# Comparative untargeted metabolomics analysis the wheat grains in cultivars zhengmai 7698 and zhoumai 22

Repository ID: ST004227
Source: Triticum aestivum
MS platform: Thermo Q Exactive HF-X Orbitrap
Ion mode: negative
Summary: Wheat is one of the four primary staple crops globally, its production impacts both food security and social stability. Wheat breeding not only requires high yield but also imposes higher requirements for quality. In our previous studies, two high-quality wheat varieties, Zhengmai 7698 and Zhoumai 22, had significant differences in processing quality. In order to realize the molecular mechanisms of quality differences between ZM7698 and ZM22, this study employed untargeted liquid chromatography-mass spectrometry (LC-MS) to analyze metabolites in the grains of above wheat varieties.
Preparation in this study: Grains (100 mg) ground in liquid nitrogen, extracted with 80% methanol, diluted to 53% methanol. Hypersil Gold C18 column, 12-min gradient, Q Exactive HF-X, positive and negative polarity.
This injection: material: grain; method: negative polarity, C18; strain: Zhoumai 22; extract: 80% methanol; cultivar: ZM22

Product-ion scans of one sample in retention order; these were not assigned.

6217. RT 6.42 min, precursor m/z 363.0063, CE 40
{322.9914, 100}; {302.9921, 93}; {342.9942, 78}; {318.9796, 60}; {168.9886, 41}; {282.9991, 29}
{158.9775, 27}; {118.9916, 25}; {314.9922, 21}; {256.9834, 21}; {262.9916, 21}; {170.9865, 18}
{274.9990, 16}; {252.9927, 16}; {228.9890, 15}; {226.9687, 15}; {266.9903, 14}; {130.9840, 14}
{226.9960, 13}; {178.9926, 12}; {190.9925, 12}; {214.9956, 10}; {247.0026, 10}; {235.0018, 9}
{294.9859, 9}; {276.9944, 9}; {211.0017, 9}; {116.9959, 9}

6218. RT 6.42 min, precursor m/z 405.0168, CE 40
{364.9954, 100}; {385.0037, 95}; {324.9895, 85}; {240.9887, 72}; {281.0027, 63}; {260.9951, 58}
{344.9989, 49}; {278.9914, 42}; {276.9943, 36}; {304.9899, 33}; {254.9901, 28}; {296.9985, 26}
{316.9912, 24}; {300.9849, 23}; {204.9928, 20}; {290.9915, 20}; {314.9904, 19}; {257.0070, 19}
{92.9957, 18}; {252.9930, 17}; {336.9970, 17}; {288.9929, 16}; {301.0171, 14}; {202.9942, 14}
{108.9905, 13}; {154.9929, 13}; {228.9906, 13}; {318.9845, 13}

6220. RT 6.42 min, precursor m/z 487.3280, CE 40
{487.3280, 100}; {57.0334, 96}; {99.0440, 78}; {322.9917, 45}; {101.0233, 40}; {302.9854, 39}
{342.9991, 34}; {215.2517, 31}; {363.0052, 29}; {467.0025, 22}; {59.0127, 20}; {406.9912, 19}
{351.2172, 19}; {426.9946, 17}; {447.0099, 16}; {193.0866, 14}; {301.0021, 14}; {386.9961, 11}
{252.9939, 9}; {221.1203, 9}; {233.1169, 8}; {358.9960, 8}; {338.9910, 8}; {266.9880, 7}
{273.0003, 7}; {366.9866, 7}; {214.9949, 7}; {283.0647, 7}

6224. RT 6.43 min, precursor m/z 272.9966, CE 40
{272.9956, 100}; {252.9937, 68}; {232.9869, 43}; {205.0867, 34}; {206.0947, 26}; {229.0847, 23}
{204.9916, 21}; {261.0749, 19}; {233.0069, 18}; {166.9919, 15}; {116.9947, 15}; {178.0994, 14}
{212.9969, 12}; {185.0023, 10}; {149.0233, 10}; {244.9835, 9}; {178.9916, 9}; {163.0754, 8}
{191.0710, 8}; {247.0952, 8}; {145.1017, 8}; {205.0106, 8}; {202.9923, 7}; {253.0241, 7}
{177.0916, 7}; {216.9894, 7}; {140.9967, 6}; {187.0008, 5}

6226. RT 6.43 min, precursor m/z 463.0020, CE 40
{214.1011, 100}; {402.9962, 92}; {442.9982, 86}; {423.0004, 77}; {290.9911, 64}; {383.0012, 63}
{214.1423, 58}; {362.9969, 54}; {110.9758, 53}; {112.9859, 48}; {152.9967, 48}; {279.0110, 48}
{318.9871, 46}; {395.2090, 43}; {240.9911, 38}; {146.9394, 36}; {190.9308, 36}; {338.9905, 35}
{102.9484, 35}; {358.9970, 34}; {300.9861, 33}; {78.9587, 33}; {349.2034, 31}; {374.9919, 29}
{327.2220, 29}; {259.0034, 29}; {202.9941, 28}; {268.9877, 28}

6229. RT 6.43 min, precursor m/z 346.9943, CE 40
{306.9868, 100}; {326.9936, 92}; {240.9889, 60}; {278.9904, 45}; {215.1600, 35}; {238.9918, 24}
{286.9991, 23}; {258.9992, 21}; {266.9924, 18}; {276.9883, 15}; {190.9940, 13}; {116.9956, 13}
{256.9877, 13}; {298.9970, 12}; {218.9895, 11}; {226.9949, 10}; {202.9949, 9}; {247.0026, 9}
{223.0004, 9}; {112.9857, 9}; {228.9917, 9}; {140.9962, 8}; {250.9960, 8}; {68.9948, 7}
{301.0062, 6}; {215.1354, 6}; {92.9947, 6}; {216.9909, 6}

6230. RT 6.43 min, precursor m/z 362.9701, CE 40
{318.9799, 100}; {322.9913, 100}; {302.9917, 99}; {168.9887, 77}; {342.9969, 74}; {158.9775, 30}
{283.0008, 29}; {118.9915, 29}; {170.9868, 24}; {256.9836, 23}; {314.9923, 23}; {262.9926, 22}
{228.9893, 20}; {266.9858, 18}; {226.9950, 17}; {217.0109, 17}; {130.9837, 17}; {252.9881, 16}
{190.9941, 15}; {226.9683, 13}; {178.9922, 13}; {214.9921, 12}; {274.9969, 12}; {294.9857, 12}
{235.0015, 11}; {247.0018, 11}; {211.0020, 10}; {276.9936, 10}

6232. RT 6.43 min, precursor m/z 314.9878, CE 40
{266.9853, 100}; {294.9872, 86}; {228.9890, 54}; {274.9991, 44}; {215.0758, 33}; {226.9922, 32}
{178.9924, 26}; {244.9834, 25}; {216.9889, 24}; {247.0000, 24}; {79.9571, 16}; {254.9913, 15}
{110.9750, 14}; {68.9947, 13}; {235.0022, 12}; {112.9846, 12}; {255.0605, 12}; {295.0175, 11}
{206.9898, 11}; {300.0325, 10}; {300.9862, 10}; {264.9937, 10}; {255.0134, 9}; {140.9966, 8}
{190.9950, 8}; {214.9950, 7}; {116.9962, 7}; {170.9886, 7}

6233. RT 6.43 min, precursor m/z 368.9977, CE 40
{368.9936, 100}; {328.9910, 73}; {348.9985, 54}; {288.9950, 36}; {308.9955, 27}; {215.7509, 22}
{252.9883, 19}; {264.9888, 13}; {216.9889, 13}; {268.9886, 13}; {240.9928, 12}; {300.9919, 12}
{280.9890, 11}; {164.9268, 11}; {278.9905, 9}; {202.9948, 8}; {238.9967, 7}; {282.9851, 7}
{178.9948, 7}; {170.9886, 7}; {204.9912, 7}; {244.9863, 6}; {320.9989, 6}; {116.9959, 6}
{285.0011, 6}; {254.9889, 6}; {92.9953, 6}; {325.2416, 6}

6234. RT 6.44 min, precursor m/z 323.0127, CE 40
{302.9924, 100}; {216.9889, 68}; {282.9851, 62}; {262.9931, 44}; {283.0132, 33}; {254.9899, 30}
{234.9995, 25}; {214.9923, 21}; {242.9859, 20}; {130.0863, 18}; {178.9929, 13}; {116.9945, 13}
{252.9880, 13}; {166.9918, 12}; {92.9947, 11}; {96.9588, 11}; {300.9777, 10}; {171.1040, 10}
{274.9984, 10}; {232.9866, 10}; {305.1804, 10}; {256.9876, 9}; {266.9901, 9}; {228.9922, 8}
{236.9983, 8}; {154.9934, 8}; {272.9996, 8}; {226.9958, 7}

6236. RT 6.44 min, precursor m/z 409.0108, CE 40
{409.0054, 100}; {341.0620, 50}; {214.8296, 50}; {389.0019, 38}; {300.9929, 35}; {273.0753, 32}
{349.0020, 30}; {304.9889, 30}; {368.9946, 26}; {328.9946, 26}; {340.9919, 23}; {252.9936, 19}
{229.0839, 18}; {302.9912, 15}; {280.9898, 15}; {288.9958, 13}; {152.9972, 12}; {308.9978, 12}
{205.0895, 11}; {321.0002, 11}; {324.9953, 10}; {264.9911, 8}; {236.9973, 8}; {233.0058, 8}
{297.0750, 8}; {290.9883, 8}; {68.9950, 7}; {261.0769, 7}

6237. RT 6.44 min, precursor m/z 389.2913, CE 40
{328.9923, 100}; {348.9985, 85}; {368.9959, 73}; {308.9955, 51}; {288.9944, 45}; {300.9947, 43}
{252.9886, 40}; {340.9911, 30}; {280.9889, 30}; {214.8282, 26}; {214.9953, 20}; {320.9981, 19}
{264.9934, 18}; {285.0007, 18}; {92.9953, 18}; {302.9909, 17}; {204.9906, 16}; {240.9919, 16}
{304.9866, 15}; {214.7906, 14}; {329.2385, 13}; {216.9913, 13}; {272.9972, 13}; {194.9885, 12}
{290.9885, 12}; {233.0070, 12}; {68.9948, 12}; {254.9865, 11}

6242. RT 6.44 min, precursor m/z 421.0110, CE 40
{374.2451, 100}; {421.0079, 77}; {340.9936, 41}; {215.9494, 35}; {380.9956, 34}; {361.0015, 32}
{401.0064, 31}; {375.2470, 26}; {264.9887, 18}; {352.9915, 17}; {266.9855, 17}; {320.9923, 16}
{292.9901, 16}; {148.9576, 15}; {316.9907, 15}; {312.9962, 13}; {228.9922, 12}; {314.9929, 11}
{290.9911, 11}; {92.9956, 11}; {276.9946, 10}; {297.0000, 10}; {226.9948, 8}; {154.9935, 8}
{333.0017, 8}; {248.9984, 7}; {272.9999, 7}; {240.9920, 7}

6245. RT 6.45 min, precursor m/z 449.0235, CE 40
{428.9975, 100}; {389.0007, 73}; {409.0040, 72}; {264.9935, 67}; {301.0012, 61}; {368.9952, 59}
{302.9917, 54}; {348.9976, 42}; {305.0061, 39}; {284.9989, 36}; {252.9930, 30}; {292.9894, 24}
{92.9953, 23}; {340.9873, 23}; {228.9920, 23}; {344.9844, 23}; {328.9865, 22}; {290.9910, 21}
{190.9949, 21}; {325.0112, 20}; {278.9887, 19}; {260.9990, 18}; {240.9916, 17}; {238.9957, 17}
{314.9914, 16}; {320.9991, 16}; {68.9952, 16}; {338.9919, 15}

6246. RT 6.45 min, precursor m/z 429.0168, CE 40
{215.9250, 100}; {409.0023, 92}; {368.9956, 89}; {389.0005, 88}; {340.9904, 59}; {349.0005, 50}
{302.9913, 48}; {328.9948, 44}; {252.9928, 42}; {301.0012, 41}; {290.9903, 36}; {321.0013, 36}
{264.9922, 29}; {157.0124, 26}; {214.9942, 23}; {215.9003, 22}; {112.9849, 20}; {245.0060, 19}
{322.9920, 19}; {108.9906, 19}; {68.9950, 18}; {89.0239, 18}; {283.0052, 17}; {280.9848, 17}
{166.9952, 16}; {342.9859, 16}; {240.9900, 16}; {250.9966, 16}

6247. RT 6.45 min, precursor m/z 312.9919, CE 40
{253.0504, 100}; {272.9986, 21}; {252.9925, 19}; {292.9909, 13}; {264.9881, 9}; {215.1243, 8}
{244.9871, 8}; {271.0608, 8}; {178.9915, 7}; {216.9889, 6}; {253.0221, 5}; {228.9884, 4}
{242.9860, 4}; {209.0598, 4}; {143.0492, 3}; {226.9920, 3}; {197.0625, 3}; {85.0654, 3}
{206.9897, 3}; {63.0233, 3}; {213.1881, 3}; {300.9938, 3}; {197.1563, 3}; {233.0058, 3}
{214.1914, 2}; {140.9963, 2}; {92.9953, 2}; {212.9991, 2}

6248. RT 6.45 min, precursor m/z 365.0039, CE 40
{324.9987, 100}; {278.9851, 77}; {344.9921, 76}; {276.9943, 68}; {304.9928, 59}; {285.0002, 57}
{264.9934, 56}; {296.9961, 48}; {228.9924, 40}; {125.0962, 37}; {316.9908, 36}; {256.9885, 36}
{240.9884, 36}; {266.9859, 30}; {215.1328, 29}; {238.9969, 25}; {190.9942, 22}; {116.9959, 22}
{245.0063, 21}; {281.0074, 20}; {260.9992, 18}; {209.0055, 17}; {215.0946, 15}; {160.9770, 14}
{236.9986, 14}; {216.9908, 14}; {221.0055, 14}; {140.9963, 13}

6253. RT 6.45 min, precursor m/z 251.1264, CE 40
{251.1266, 100}; {207.1024, 29}; {183.1385, 18}; {179.1072, 16}; {231.0093, 9}; {211.0013, 9}
{109.0283, 9}; {202.9926, 8}; {223.1318, 6}; {190.9927, 6}; {122.0363, 6}; {230.9890, 5}
{182.9890, 4}; {116.9947, 3}; {222.9988, 3}; {203.1049, 3}; {140.9946, 2}; {150.0329, 2}
{249.1136, 2}; {233.1190, 2}; {112.9857, 2}; {114.9900, 2}; {210.9826, 2}; {221.1179, 2}
{211.0195, 2}; {164.9970, 2}; {235.0986, 2}; {237.1145, 2}

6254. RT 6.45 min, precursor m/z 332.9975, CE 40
{332.9988, 100}; {264.9888, 48}; {312.9976, 42}; {266.9854, 36}; {273.0003, 33}; {292.9913, 31}
{216.9888, 29}; {252.9934, 29}; {178.9922, 19}; {284.9961, 18}; {244.9872, 16}; {228.9880, 14}
{301.0016, 13}; {197.0051, 10}; {226.9960, 9}; {116.9959, 8}; {233.0064, 7}; {224.9995, 7}
{204.9925, 7}; {108.9906, 7}; {140.9966, 7}; {247.0032, 7}; {289.1845, 6}; {206.9901, 6}
{112.9855, 6}; {194.9887, 6}; {265.1496, 6}; {214.9954, 6}

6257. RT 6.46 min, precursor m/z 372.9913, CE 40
{352.9945, 100}; {332.9965, 78}; {312.9890, 73}; {264.9885, 69}; {266.9853, 54}; {292.9894, 52}
{327.1572, 42}; {305.1758, 37}; {216.9899, 30}; {228.9892, 29}; {284.9969, 25}; {248.9955, 25}
{135.0809, 22}; {174.9579, 21}; {324.9980, 16}; {304.9190, 15}; {226.9957, 15}; {146.9624, 14}
{304.9903, 14}; {269.0049, 13}; {302.9917, 13}; {79.9570, 13}; {154.9939, 13}; {178.9946, 13}
{357.0206, 12}; {242.9893, 12}; {276.9929, 12}; {92.9957, 12}

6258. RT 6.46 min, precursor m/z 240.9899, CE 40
{240.9929, 100}; {154.9918, 60}; {220.9865, 53}; {221.0057, 22}; {192.9892, 22}; {214.0185, 20}
{200.9962, 16}; {173.0014, 10}; {110.9746, 9}; {104.9527, 9}; {225.0287, 7}; {190.9920, 6}
{180.9909, 5}; {152.9951, 5}; {92.9955, 5}; {140.9965, 3}; {104.9956, 3}; {193.0090, 3}
{157.0099, 3}; {142.9925, 2}; {173.1193, 2}; {116.9957, 2}; {197.1456, 2}; {137.0017, 2}
{170.9895, 2}; {195.1410, 2}; {185.0042, 2}; {221.0258, 2}

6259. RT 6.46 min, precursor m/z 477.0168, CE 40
{477.0171, 100}; {214.0230, 48}; {457.0031, 47}; {416.9921, 46}; {396.9998, 38}; {437.0025, 35}
{213.9832, 33}; {376.9945, 29}; {341.0670, 23}; {332.9985, 20}; {264.9919, 19}; {273.0779, 17}
{340.9889, 13}; {301.0083, 13}; {152.9969, 13}; {350.9946, 13}; {328.9877, 12}; {300.9590, 12}
{288.9961, 12}; {214.0590, 11}; {247.0002, 11}; {252.9916, 11}; {357.0020, 11}; {312.9935, 10}
{68.9951, 10}; {78.9581, 10}; {202.9951, 10}; {366.9973, 9}

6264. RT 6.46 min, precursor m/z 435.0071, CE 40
{394.9916, 100}; {374.9968, 92}; {415.0049, 92}; {354.9907, 78}; {326.9849, 59}; {290.9848, 51}
{240.9919, 40}; {328.9909, 37}; {286.9981, 33}; {346.9960, 31}; {334.9966, 30}; {92.9956, 29}
{330.9987, 27}; {314.9904, 26}; {216.9917, 24}; {238.9954, 23}; {300.9773, 23}; {223.0001, 21}
{190.9945, 21}; {266.9880, 19}; {276.9918, 18}; {248.9981, 18}; {218.9892, 18}; {307.0002, 18}
{259.0016, 17}; {310.9939, 17}; {301.0169, 16}; {271.0020, 16}

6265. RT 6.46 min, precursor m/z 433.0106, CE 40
{433.0106, 100}; {372.9908, 45}; {352.9921, 41}; {392.9959, 37}; {412.9999, 37}; {214.0799, 36}
{214.1062, 24}; {240.9883, 19}; {288.9917, 18}; {312.9882, 18}; {332.9922, 17}; {306.9868, 17}
{309.0018, 16}; {278.9903, 15}; {276.9941, 15}; {264.9940, 14}; {324.9966, 13}; {304.9901, 13}
{300.9780, 13}; {329.0085, 12}; {302.9905, 12}; {152.9971, 12}; {326.9926, 12}; {284.9778, 11}
{268.9873, 10}; {190.9947, 9}; {364.9857, 8}; {92.9953, 8}

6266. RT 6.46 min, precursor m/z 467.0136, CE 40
{467.0112, 100}; {426.9960, 45}; {447.0059, 35}; {301.0052, 32}; {302.9915, 30}; {406.9970, 29}
{290.9908, 25}; {338.9918, 22}; {340.9906, 21}; {386.9945, 21}; {252.9928, 19}; {322.9939, 17}
{366.9937, 16}; {112.9855, 15}; {363.0046, 15}; {250.9948, 14}; {300.9617, 13}; {262.9962, 13}
{342.9981, 13}; {96.9595, 11}; {314.9909, 10}; {204.9894, 10}; {278.9913, 10}; {244.9862, 10}
{256.9882, 10}; {318.9846, 9}; {228.9895, 9}; {116.9956, 9}

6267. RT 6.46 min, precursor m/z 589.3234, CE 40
{112.9845, 100}; {248.9607, 51}; {316.9480, 28}; {180.9723, 23}; {216.2185, 19}; {545.3327, 18}
{59.0130, 8}; {300.9838, 6}; {288.9928, 4}; {71.0132, 3}; {116.9957, 3}; {549.0178, 3}
{509.0051, 3}; {384.9385, 3}; {253.1476, 2}; {360.0683, 2}; {465.0142, 2}; {468.4737, 2}
{76.9359, 2}; {223.1395, 2}

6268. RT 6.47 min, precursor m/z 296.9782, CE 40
{276.9893, 100}; {256.9828, 100}; {228.9888, 85}; {248.9957, 50}; {230.9858, 47}; {180.9888, 35}
{214.1094, 33}; {190.9922, 23}; {130.9916, 22}; {149.0090, 19}; {140.9949, 12}; {178.9922, 12}
{209.0030, 10}; {226.9924, 10}; {236.9998, 10}; {264.9845, 9}; {116.9957, 8}; {188.9972, 6}
{211.0013, 6}; {268.9866, 6}; {240.9918, 5}; {118.9926, 5}; {200.9981, 5}; {132.9903, 4}
{216.9912, 4}; {108.9903, 4}; {161.0029, 4}; {68.9951, 4}

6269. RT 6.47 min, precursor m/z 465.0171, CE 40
{261.1114, 100}; {112.9848, 74}; {397.2200, 74}; {329.2325, 68}; {425.0039, 59}; {445.0086, 58}
{351.2148, 57}; {301.0007, 55}; {341.0030, 48}; {152.9949, 47}; {329.1013, 46}; {364.9952, 45}
{321.0013, 40}; {193.0871, 39}; {280.9883, 36}; {384.9992, 33}; {361.0130, 32}; {252.9928, 32}
{404.9890, 30}; {78.9585, 30}; {272.9988, 30}; {376.9910, 28}; {288.9937, 27}; {290.9890, 22}
{316.9876, 22}; {336.9948, 22}; {233.1179, 20}; {223.0019, 19}

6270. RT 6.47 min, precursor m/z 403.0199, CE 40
{362.9971, 100}; {382.9996, 91}; {342.9910, 78}; {314.9922, 72}; {302.9938, 60}; {323.0005, 51}
{278.9915, 42}; {274.9930, 36}; {316.9899, 30}; {335.2289, 30}; {266.9915, 29}; {92.9957, 26}
{228.9920, 26}; {247.0024, 26}; {335.0019, 25}; {298.9984, 24}; {256.9888, 23}; {295.0034, 23}
{276.9943, 22}; {300.9929, 22}; {283.0028, 22}; {254.9896, 21}; {226.9961, 20}; {116.9960, 20}
{297.0009, 20}; {190.9948, 19}; {204.9914, 17}; {259.0010, 16}

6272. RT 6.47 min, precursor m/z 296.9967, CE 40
{297.0011, 100}; {256.9882, 52}; {276.9893, 51}; {228.9886, 41}; {248.9957, 26}; {230.9856, 17}
{180.9888, 17}; {130.9917, 10}; {149.0089, 9}; {190.9920, 9}; {140.9950, 7}; {226.9930, 5}
{178.9920, 5}; {209.0022, 5}; {264.9890, 4}; {237.0005, 4}; {116.9962, 4}; {188.9983, 4}
{268.9885, 3}; {240.9930, 3}; {132.9910, 3}; {161.0036, 3}; {228.9655, 3}; {211.0015, 3}
{118.9922, 2}; {256.9554, 2}; {257.0177, 2}; {206.9892, 2}

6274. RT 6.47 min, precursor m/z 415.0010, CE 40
{415.0058, 100}; {394.9933, 45}; {374.9999, 43}; {354.9951, 33}; {314.9932, 30}; {326.9917, 28}
{240.9887, 27}; {216.0011, 23}; {334.9924, 21}; {306.9870, 16}; {268.9889, 13}; {300.9981, 13}
{347.0008, 12}; {286.9976, 12}; {288.9947, 12}; {202.9946, 11}; {250.9971, 10}; {271.0037, 10}
{328.9897, 10}; {215.9753, 10}; {238.9952, 10}; {276.9943, 10}; {290.9882, 10}; {259.0017, 10}
{92.9953, 9}; {278.9895, 8}; {223.0009, 8}; {228.9912, 8}

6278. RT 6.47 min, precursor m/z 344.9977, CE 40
{325.0000, 100}; {264.9876, 96}; {305.0003, 74}; {284.9983, 73}; {214.2543, 72}; {276.9891, 55}
{256.9881, 51}; {228.9879, 45}; {278.9848, 34}; {296.9999, 24}; {190.9927, 23}; {238.9940, 22}
{266.9910, 19}; {240.9923, 19}; {245.0061, 18}; {218.9898, 17}; {152.9976, 16}; {316.9885, 16}
{140.9964, 14}; {260.9994, 13}; {171.1039, 13}; {92.9956, 13}; {178.9944, 13}; {214.9953, 12}
{300.9736, 12}; {236.9985, 10}; {248.9983, 10}; {224.9978, 10}

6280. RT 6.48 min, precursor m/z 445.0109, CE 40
{214.2380, 100}; {404.9918, 57}; {425.0047, 53}; {364.9929, 53}; {384.9969, 44}; {112.9846, 32}
{377.1998, 24}; {300.9853, 23}; {252.9923, 21}; {276.9923, 18}; {321.0002, 17}; {268.9865, 17}
{240.9920, 15}; {290.9861, 15}; {316.9877, 15}; {344.9979, 14}; {104.9536, 14}; {309.2113, 13}
{324.9942, 13}; {336.9953, 13}; {338.9911, 13}; {376.9926, 12}; {318.9822, 11}; {340.9962, 11}
{288.9919, 11}; {146.9880, 10}; {326.9930, 9}; {214.2170, 9}

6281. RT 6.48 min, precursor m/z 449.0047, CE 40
{449.0110, 100}; {429.0047, 46}; {408.9981, 39}; {388.9957, 38}; {214.2121, 33}; {300.9958, 31}
{368.9911, 28}; {264.9933, 26}; {284.9995, 24}; {214.2511, 20}; {348.9992, 20}; {305.0029, 19}
{92.9954, 17}; {302.9890, 15}; {340.9908, 14}; {328.9881, 13}; {228.9910, 13}; {321.0004, 13}
{68.9951, 13}; {252.9907, 12}; {116.9956, 11}; {313.1019, 11}; {272.9995, 10}; {178.9938, 10}
{266.9881, 10}; {240.9919, 9}; {290.9875, 9}; {214.1734, 9}

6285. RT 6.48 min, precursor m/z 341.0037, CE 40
{300.9965, 100}; {252.9882, 73}; {320.9979, 72}; {280.9894, 49}; {273.0750, 48}; {254.9855, 44}
{272.9956, 35}; {216.9890, 23}; {229.0848, 22}; {290.9862, 21}; {92.9947, 16}; {204.9914, 15}
{297.0729, 14}; {59.0126, 14}; {214.9925, 13}; {205.0891, 12}; {236.9984, 11}; {89.0241, 11}
{261.0789, 11}; {224.9995, 9}; {233.0063, 9}; {264.9939, 9}; {250.9977, 8}; {240.9925, 8}
{154.9938, 8}; {292.9871, 8}; {206.0966, 8}; {116.9959, 8}

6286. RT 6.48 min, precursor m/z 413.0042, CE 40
{413.0057, 100}; {352.9920, 50}; {392.9916, 42}; {372.9995, 41}; {214.2433, 26}; {312.9886, 25}
{332.9945, 23}; {264.9880, 16}; {214.2695, 16}; {276.9889, 15}; {302.9855, 15}; {324.9965, 14}
{306.9793, 14}; {300.9956, 13}; {240.9886, 13}; {288.9949, 12}; {292.9890, 11}; {256.9876, 10}
{228.9914, 8}; {278.9896, 8}; {344.9970, 8}; {216.9915, 7}; {364.9844, 7}; {268.9872, 7}
{92.9952, 7}; {246.9999, 7}; {226.9944, 6}; {284.9995, 6}

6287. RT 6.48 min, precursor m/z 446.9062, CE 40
{174.9551, 100}; {146.9600, 49}; {242.9429, 41}; {213.9760, 32}; {407.0073, 12}; {427.0033, 12}
{386.9988, 11}; {366.9943, 10}; {300.9872, 10}; {310.9366, 7}; {290.9901, 7}; {338.9935, 6}
{252.9933, 6}; {118.9660, 5}; {302.9893, 5}; {262.9946, 4}; {346.9865, 4}; {283.0031, 4}
{340.9883, 4}; {298.9950, 4}; {326.9902, 4}; {322.9989, 4}; {358.9958, 4}; {112.9852, 3}
{250.9945, 3}; {202.9942, 3}; {235.0018, 3}; {259.0020, 3}

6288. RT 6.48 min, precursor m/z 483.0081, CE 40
{483.0135, 100}; {290.9848, 50}; {463.0017, 50}; {443.0032, 48}; {402.9925, 47}; {422.9988, 39}
{318.9850, 36}; {279.0090, 35}; {362.9991, 30}; {338.9918, 30}; {252.9902, 28}; {299.0121, 23}
{326.9885, 22}; {379.0001, 22}; {301.0038, 21}; {358.9955, 20}; {339.0307, 20}; {240.9905, 19}
{319.0219, 19}; {259.0024, 19}; {264.9927, 19}; {288.9923, 18}; {112.9852, 18}; {354.9882, 18}
{92.9951, 17}; {216.9913, 17}; {383.0111, 16}; {372.9892, 15}

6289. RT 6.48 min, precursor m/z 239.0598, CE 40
{195.1385, 100}; {223.0280, 89}; {102.9557, 11}; {218.9861, 10}; {190.9923, 10}; {213.8443, 8}
{91.0209, 6}; {74.9895, 5}; {177.1279, 4}; {178.9928, 3}; {140.9947, 3}; {198.9998, 3}
{219.0064, 2}; {221.1178, 2}

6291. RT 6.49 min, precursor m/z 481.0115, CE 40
{213.9628, 100}; {481.0147, 64}; {461.0025, 29}; {401.0037, 21}; {421.0004, 20}; {300.9760, 20}
{440.9998, 19}; {296.9991, 16}; {380.9911, 14}; {264.9923, 13}; {413.1880, 12}; {290.9883, 12}
{240.9917, 12}; {337.0096, 12}; {272.9990, 11}; {301.0168, 10}; {276.9904, 10}; {317.0036, 9}
{216.9918, 9}; {152.9966, 9}; {360.9958, 8}; {312.9925, 8}; {112.9850, 8}; {154.9928, 8}
{314.9887, 8}; {252.9913, 8}; {268.9856, 8}; {108.9907, 8}

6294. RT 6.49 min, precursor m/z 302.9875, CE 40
{282.9858, 100}; {216.9891, 73}; {262.9972, 36}; {214.0774, 34}; {214.9946, 25}; {254.9893, 25}
{234.9994, 20}; {242.9903, 20}; {166.9919, 17}; {116.9946, 16}; {283.0094, 14}; {154.9918, 13}
{92.9946, 12}; {236.9990, 8}; {176.9969, 8}; {178.9937, 8}; {301.0089, 7}; {215.0132, 6}
{255.0134, 6}; {204.9907, 5}; {232.9850, 5}; {164.9972, 5}; {226.9946, 5}; {187.0005, 5}
{223.0002, 5}; {300.9673, 4}; {140.9959, 4}; {194.9885, 4}

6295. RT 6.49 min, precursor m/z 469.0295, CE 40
{305.0036, 100}; {449.0074, 99}; {264.9892, 95}; {284.9963, 92}; {219.7885, 82}; {408.9900, 75}
{388.9991, 70}; {428.9848, 68}; {325.0124, 50}; {368.9855, 37}; {112.9853, 36}; {278.9890, 35}
{300.9889, 35}; {228.9903, 35}; {345.0201, 35}; {344.9776, 32}; {302.9913, 31}; {116.9956, 29}
{96.9597, 28}; {348.9954, 28}; {92.9951, 28}; {342.9889, 26}; {364.9861, 26}; {340.9862, 23}
{400.9986, 22}; {298.9956, 22}; {216.9892, 20}; {276.9930, 19}

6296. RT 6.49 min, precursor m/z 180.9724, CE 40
{112.9845, 100}; {101.0234, 5}; {68.9946, 5}; {161.0016, 5}; {89.0233, 4}; {71.0127, 4}
{132.9901, 4}; {59.0126, 4}; {160.9850, 4}; {166.0264, 3}; {140.9948, 3}

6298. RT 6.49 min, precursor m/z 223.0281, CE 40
{223.0278, 100}; {74.9895, 9}; {149.0085, 8}; {202.9928, 7}; {182.9870, 5}; {206.9964, 4}
{154.9918, 4}; {116.9946, 3}; {93.0003, 2}; {195.1379, 1}; {203.0120, 1}; {205.1233, 1}
{128.9957, 1}; {183.0069, 1}; {194.9886, 1}; {109.0656, 1}; {208.0399, 1}; {175.0007, 1}
{179.1449, 1}; {156.9916, 1}

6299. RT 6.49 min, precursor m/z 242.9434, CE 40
{174.9555, 100}; {146.9603, 72}; {118.9653, 13}; {202.9912, 9}; {223.0016, 8}; {194.9877, 5}
{222.9754, 5}; {92.9946, 3}; {160.9765, 3}; {128.9950, 3}; {166.9926, 3}; {203.0114, 2}
{211.1331, 2}; {214.9919, 2}

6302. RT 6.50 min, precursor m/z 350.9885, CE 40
{290.9922, 100}; {330.9960, 78}; {310.9930, 74}; {193.0842, 48}; {216.0270, 42}; {302.9920, 41}
{233.1153, 39}; {216.9884, 34}; {271.0008, 27}; {244.9832, 26}; {264.9938, 25}; {214.9923, 22}
{250.9920, 20}; {266.9913, 20}; {178.9922, 19}; {204.9920, 17}; {262.9978, 17}; {300.9923, 16}
{242.9912, 16}; {223.0986, 15}; {240.9929, 15}; {251.1310, 15}; {283.0053, 14}; {235.0017, 14}
{221.1193, 14}; {219.1031, 14}; {116.9960, 13}; {166.9942, 13}

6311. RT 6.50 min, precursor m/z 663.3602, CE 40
{663.3696, 100}; {301.0004, 95}; {57.0339, 86}; {59.0131, 73}; {99.0446, 55}; {501.3164, 53}
{519.3254, 33}; {126.0438, 32}; {117.9869, 30}; {67.9000, 28}; {58.0372, 27}

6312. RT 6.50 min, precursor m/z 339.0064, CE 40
{298.9923, 100}; {318.9885, 75}; {278.9908, 69}; {290.9908, 65}; {215.0081, 42}; {250.9918, 41}
{202.9925, 28}; {259.0009, 27}; {238.9912, 26}; {271.0581, 23}; {230.9855, 22}; {116.9959, 22}
{252.9899, 22}; {279.0206, 20}; {271.0061, 20}; {222.9989, 19}; {204.9886, 19}; {204.0778, 18}
{154.9930, 17}; {92.9955, 16}; {254.9900, 15}; {301.0011, 15}; {259.0626, 15}; {240.9929, 14}
{232.9868, 14}; {182.9884, 12}; {268.9878, 11}; {288.9929, 10}

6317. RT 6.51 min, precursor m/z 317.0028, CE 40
{112.9845, 100}; {180.9723, 12}; {296.9959, 7}; {276.9878, 6}; {256.9823, 6}; {228.9885, 5}
{266.9854, 3}; {248.9563, 3}; {248.9909, 3}

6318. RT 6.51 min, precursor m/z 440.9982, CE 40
{421.0061, 100}; {174.9557, 85}; {316.9822, 74}; {400.9957, 74}; {380.9902, 66}; {373.2586, 61}
{304.9141, 58}; {361.0007, 49}; {340.9959, 48}; {352.9928, 47}; {264.9935, 47}; {146.9619, 45}
{266.9900, 45}; {336.9946, 42}; {301.0020, 39}; {314.9926, 37}; {333.0024, 31}; {334.9969, 30}
{116.9959, 27}; {292.9868, 24}; {226.9949, 24}; {320.9935, 24}; {312.9941, 22}; {228.9906, 18}
{92.9951, 17}; {68.9950, 17}; {376.2695, 17}; {274.9960, 17}

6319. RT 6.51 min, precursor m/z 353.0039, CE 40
{266.9857, 100}; {332.9897, 86}; {312.9959, 84}; {264.9878, 76}; {292.9893, 58}; {216.9886, 46}
{284.9969, 33}; {228.9890, 29}; {148.9567, 24}; {272.9995, 22}; {300.9888, 20}; {226.9953, 20}
{304.9891, 18}; {204.9910, 16}; {224.9988, 15}; {178.9937, 15}; {116.9957, 15}; {285.2111, 14}
{302.9910, 14}; {92.9955, 14}; {216.9466, 13}; {245.0080, 12}; {120.9617, 12}; {96.9595, 12}
{214.9949, 11}; {248.9974, 11}; {244.9841, 11}; {166.9932, 10}
